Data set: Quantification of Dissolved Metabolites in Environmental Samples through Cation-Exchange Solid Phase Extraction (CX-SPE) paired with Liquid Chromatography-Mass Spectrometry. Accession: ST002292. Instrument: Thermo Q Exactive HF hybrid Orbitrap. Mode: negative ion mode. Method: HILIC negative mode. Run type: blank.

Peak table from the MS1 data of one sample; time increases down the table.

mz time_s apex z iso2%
189.078 95 2.5e5 - -
250.037 95 2.3e5 - -
79.029 95 2.3e5 - -
221.082 95 2.2e5 - -
63.961 95 2.0e5 - -
200.094 95 1.7e5 - -
111.019 95 1.7e5 - -
146.035 95 1.6e5 - -
119.024 95 1.5e5 - -
94.029 95 1.5e5 - -
201.149 95 1.5e5 - -
105.959 95 1.3e5 - -
191.094 95 1.2e5 - -
473.283 95 1.0e5 - -
169.052 95 1.0e5 - -
283.629 96 2.1e5 - -
381.204 96 1.7e5 - -
226.010 96 1.5e5 - -
261.114 96 1.4e5 - -
84.008 96 1.2e5 - -
275.129 96 9.7e4 - -
165.055 97 3.0e5 - -
87.008 97 2.2e5 - -
199.134 97 2.0e5 - -
135.035 97 2.0e5 - -
227.245 97 2.0e5 - -
267.067 97 1.9e5 - -
229.087 97 1.7e5 - -
252.067 97 1.6e5 - -
211.067 97 1.4e5 - -
208.061 97 1.3e5 - -
211.133 97 1.3e5 - -
183.138 97 1.1e5 - -
378.146 97 1.0e5 - -
167.038 97 8.3e4 - -
287.039 98 2.8e5 - -
213.964 98 2.6e5 - -
116.933 98 2.2e5 - -
239.140 98 1.7e5 - -
146.097 98 1.7e5 - -
169.123 98 1.5e5 - -
91.980 98 1.4e5 - -
224.013 98 1.4e5 - -
61.027 98 1.3e5 - -
142.040 98 1.2e5 - -
64.000 98 1.2e5 - -
185.045 98 1.0e5 - -
128.034 98 8.7e4 - -
191.107 98 8.7e4 - -
198.078 99 3.0e5 - -
92.049 99 2.4e5 - -
159.102 99 2.2e5 - -
314.068 99 2.1e5 - -
224.002 99 1.8e5 - -
74.024 99 1.5e5 - -
248.054 99 1.2e5 - -
203.071 99 1.1e5 - -
225.023 100 2.1e5 - -
225.089 100 1.9e5 - -
134.071 100 1.9e5 - -
202.073 100 1.6e5 - -
141.091 100 1.3e5 - -
63.961 100 1.2e5 - -
115.029 100 1.1e5 - -
158.046 100 1.0e5 - -
122.024 100 8.4e4 - -
336.328 101 3.0e5 - -
108.021 101 1.3e5 - -
188.093 101 1.1e5 - -
212.134 102 2.5e5 - -
179.034 102 2.3e5 - -
180.066 102 1.7e5 - -
96.008 102 1.5e5 - -
311.169 103 2.3e5 - -
243.993 103 2.2e5 - -
196.025 103 1.9e5 - -
251.072 103 1.6e5 - -
149.009 103 1.1e5 - -
153.037 103 1.1e5 - -
163.014 103 1.1e5 - -
169.086 103 1.1e5 - -
167.107 103 1.0e5 - -
197.027 103 9.1e4 - -
147.019 103 5.8e4 - -
227.071 104 2.7e5 - -
167.053 104 2.6e5 - -
166.014 104 2.1e5 - -
184.000 104 1.7e5 - -
193.087 104 1.5e5 - -
180.030 104 1.3e5 - -
231.992 105 1.5e5 - -
228.160 105 9.3e4 - -
189.113 105 7.4e4 - -
212.986 105 6.3e4 - -
219.175 105 5.9e4 - -
134.864 105 5.7e4 - -
155.107 105 1.6e5 - -
168.102 105 1.0e5 - -
175.076 105 8.0e4 - -
239.113 105 6.1e4 - -
185.154 105 4.5e4 - -
173.083 106 3.1e5 - -
123.067 106 3.0e5 - -
135.067 106 2.9e5 - -
175.062 106 2.9e5 - -
96.056 106 2.8e5 - -
134.071 106 2.7e5 - -
162.067 106 2.7e5 - -
165.019 106 2.7e5 - -
146.072 106 2.7e5 - -
172.062 106 2.6e5 - -
162.078 106 2.3e5 - -
184.062 106 2.1e5 - -
187.062 106 2.1e5 - -
205.087 106 2.1e5 - -
161.046 106 2.0e5 - -
161.083 106 1.7e5 - -
210.079 106 1.7e5 - -
174.078 106 1.7e5 - -
135.055 106 1.6e5 - -
133.040 106 1.6e5 - -
201.113 106 1.6e5 - -
160.062 106 1.6e5 - -
160.051 106 1.5e5 - -
201.078 106 1.4e5 - -
204.089 106 1.3e5 - -
158.072 106 1.3e5 - -
148.062 106 1.3e5 - -
151.062 106 1.3e5 - -
94.039 106 1.3e5 - -
188.057 106 1.3e5 - -
164.081 106 1.2e5 - -
151.039 106 1.2e5 - -
120.019 106 1.2e5 - -
169.052 106 1.1e5 - -
147.030 106 1.0e5 - -
174.067 106 1.0e5 - -
265.148 106 9.9e4 - -
199.074 106 9.4e4 - -
152.046 106 9.3e4 - -
237.089 106 8.8e4 - -
228.089 106 8.5e4 - -
199.062 106 8.3e4 - -
187.074 106 7.9e4 - -
123.019 106 7.7e4 - -
200.057 106 7.6e4 - -
239.106 106 7.2e4 - -
176.082 106 7.2e4 - -
170.027 106 7.1e4 - -
155.035 106 6.6e4 - -
255.101 106 6.4e4 - -
230.105 106 6.0e4 - -
256.026 106 5.7e4 - -
111.055 107 3.1e5 - -
108.019 107 3.0e5 - -
138.066 107 2.7e5 - -
108.056 107 2.7e5 - -
97.040 107 2.2e5 - -
104.024 107 1.8e5 - -
125.035 107 1.2e5 - -
109.999 107 1.1e5 - -
76.003 107 1.1e5 - -
229.063 107 1.1e5 - -
84.019 107 1.1e5 - -
122.071 107 7.9e4 - -
117.045 107 7.8e4 - -
110.071 107 7.5e4 - -
243.100 107 6.7e4 - -
137.046 107 6.7e4 - -
275.093 107 6.3e4 - -
93.045 107 5.5e4 - -
259.119 107 4.9e4 - -
121.040 108 2.2e5 - -
114.019 108 1.6e5 - -
165.077 108 1.1e5 - -
245.140 108 8.2e4 - -
150.030 108 8.1e4 - -
231.033 108 8.0e4 - -
127.050 108 8.0e4 - -
213.113 108 7.4e4 - -
189.055 108 7.3e4 - -
137.071 108 5.1e4 - -
151.076 108 4.5e4 - -
188.939 109 6.8e4 - -
191.035 109 6.6e4 - -
192.103 109 6.1e4 - -
138.030 109 5.9e4 - -
91.039 109 5.2e4 - -
178.054 109 4.8e4 - -
118.029 110 2.7e5 - -
145.123 110 8.5e4 - -
233.155 110 5.4e4 - -
218.105 110 5.0e4 - -
172.007 110 4.9e4 - -
112.039 110 4.8e4 - -
196.061 111 2.9e5 - -
187.040 111 1.8e5 - -
229.976 111 1.3e5 - -
182.991 111 9.6e4 - -
172.025 111 8.8e4 - -
